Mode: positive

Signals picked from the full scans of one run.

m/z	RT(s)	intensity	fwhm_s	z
265.867	1146	1.6e1	15	-
298.082	1146	1.2e1	13	-
673.556	1146	3.0e0	9	-
380.836	1147	1.3e1	9	-
105.963	1147	7.1e0	8	-
188.981	1148	1.4e1	13	-
359.811	1148	6.1e0	8	-
385.840	1149	1.8e1	6	-
547.660	1149	6.1e0	8	-
293.886	1149	5.1e0	8	-
138.970	1150	1.7e1	22	-
263.858	1150	1.0e1	8	-
573.667	1150	4.1e0	6	-
159.961	1151	1.7e1	15	-
668.554	1151	6.1e0	10	-
223.061	1152	1.8e1	17	-
156.966	1152	1.2e1	13	-
142.961	1153	1.9e1	15	-
195.910	1153	1.3e1	7	-
119.972	1153	5.1e0	9	-
650.631	1153	5.1e0	9	-
135.943	1155	1.6e1	13	-
299.070	1155	7.1e0	7	-
328.840	1155	5.1e0	13	-
109.967	1155	5.1e0	11	-
100.964	1156	1.7e1	14	-
301.846	1156	1.0e1	15	-
290.821	1156	8.1e0	8	-
128.034	1157	1.0e1	14	-
163.940	1158	1.5e1	6	-
254.870	1158	8.5e0	11	-
112.955	1158	7.1e0	12	-
333.826	1158	5.2e0	6	-
519.667	1158	3.0e0	8	-
138.967	1159	1.4e1	12	-
106.992	1159	7.1e0	7	-
326.842	1160	7.1e0	9	-
161.967	1161	1.7e1	13	-
250.863	1161	9.1e0	8	-
402.743	1161	8.1e0	7	-
260.882	1161	7.9e0	7	-
146.955	1162	2.0e1	19	-
108.961	1162	1.2e1	12	-
140.951	1163	2.3e1	5	-
380.838	1163	1.6e1	5	-
459.729	1163	1.1e1	8	-
244.884	1163	1.1e1	7	-
345.813	1164	1.1e1	7	-
441.760	1164	7.1e0	10	-
